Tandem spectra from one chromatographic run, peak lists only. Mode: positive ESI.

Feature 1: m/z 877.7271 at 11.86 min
M/Z | 578.5215 | 604.5376 | 577.5178 | 603.5342 | 860.7775 | 576.5071 | 580.5306 | 579.5286 | 875.0007 | 265.2530
RelativeIntensity | 100.0 | 85.7 | 74.5 | 56.5 | 11.7 | 7.7 | 5.5 | 5.4 | 3.9 | 3.6

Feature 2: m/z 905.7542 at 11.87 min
M/Z | 606.5518 | 605.5477 | 632.5695 | 578.5222 | 604.5375 | 631.5638 | 577.5181 | 603.5323 | 888.7934 | 623.5002
RelativeIntensity | 100.0 | 62.9 | 61.6 | 51.5 | 45.5 | 27.3 | 25.0 | 22.8 | 10.9 | 5.2

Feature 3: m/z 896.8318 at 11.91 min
M/Z | 575.5027 | 879.7421 | 599.5034 | 623.5048 | 551.5023 | 597.4858 | 577.5153 | 601.5134 | 369.3494 | 625.5178
RelativeIntensity | 100.0 | 61.2 | 55.2 | 53.9 | 35.1 | 28.8 | 27.0 | 24.0 | 19.5 | 14.0

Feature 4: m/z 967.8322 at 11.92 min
M/Z | 967.8415 | 882.7558 | 909.7857 | 907.7693 | 59.0629 | 950.8605 | 885.7766 | 950.7756 | 881.7473 | 907.8193
RelativeIntensity | 100.0 | 20.9 | 4.5 | 2.4 | 2.3 | 1.7 | 1.3 | 1.0 | 1.0 | 0.9

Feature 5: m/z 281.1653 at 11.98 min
M/Z | 151.0286 | 150.0266 | 149.0228 | 281.1660 | 207.0925 | 206.0900 | 121.0291 | 205.0847 | 123.0353 | 122.0318
RelativeIntensity | 100.0 | 83.2 | 46.6 | 23.9 | 17.0 | 9.6 | 4.1 | 3.4 | 3.1 | 2.9

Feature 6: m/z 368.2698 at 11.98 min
M/Z | 88.1125 | 368.2706 | 89.1159 | 90.1189 | 89.0784 | 102.0912 | 281.1021 | 248.1791
RelativeIntensity | 100.0 | 63.0 | 47.9 | 4.2 | 2.5 | 2.3 | 2.2 | 2.1

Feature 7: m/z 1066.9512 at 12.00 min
M/Z | 1066.9540 | 793.6857 | 1049.9275 | 444.3753 | 537.4443 | 177.1631 | 285.2576 | 603.5129 | 347.2730 | 321.2571
RelativeIntensity | 100.0 | 49.7 | 27.2 | 22.6 | 16.6 | 8.0 | 2.9 | 2.7 | 2.3 | 2.0

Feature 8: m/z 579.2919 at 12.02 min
M/Z | 301.1414 | 579.2905
RelativeIntensity | 100.0 | 15.8

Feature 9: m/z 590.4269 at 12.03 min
M/Z | 590.4246 | 573.3939 | 291.2312 | 247.2123 | 133.0872 | 447.2576 | 89.0590 | 165.0882 | 335.2521 | 530.1221
RelativeIntensity | 100.0 | 20.3 | 5.0 | 4.8 | 4.5 | 3.2 | 2.1 | 1.3 | 1.0 | 1.0

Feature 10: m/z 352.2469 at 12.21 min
M/Z | 74.0979 | 352.2492 | 143.1541 | 269.2332
RelativeIntensity | 100.0 | 53.7 | 2.4 | 2.2

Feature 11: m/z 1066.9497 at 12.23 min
M/Z | 1066.9526 | 793.6867 | 1049.9283 | 177.1638 | 537.4456 | 603.5150 | 321.2575 | 669.5598 | 657.5617 | 347.2735
RelativeIntensity | 100.0 | 59.4 | 35.2 | 17.1 | 12.8 | 7.5 | 6.8 | 4.9 | 4.5 | 3.6

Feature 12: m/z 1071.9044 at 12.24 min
M/Z | 1071.9169 | 798.7400 | 774.7419 | 576.5060 | 575.5031 | 772.7255 | 800.7587 | 773.7360 | 797.7328 | 1054.9796
RelativeIntensity | 100.0 | 11.1 | 10.7 | 6.9 | 5.9 | 5.5 | 4.8 | 4.0 | 3.8 | 3.7

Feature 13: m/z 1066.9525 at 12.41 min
M/Z | 1066.9513 | 1049.9270 | 793.6865 | 603.5145 | 537.4461 | 177.1637 | 899.7865 | 347.2739 | 269.2263 | 657.5594
RelativeIntensity | 100.0 | 42.5 | 39.9 | 15.4 | 14.6 | 12.5 | 5.5 | 5.0 | 4.0 | 3.8

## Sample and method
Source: Mus musculus
Genotype: wild type
Material: liver
Method: QTOF positive mode
Medium: high fat diet for 10 weeks
Dataset: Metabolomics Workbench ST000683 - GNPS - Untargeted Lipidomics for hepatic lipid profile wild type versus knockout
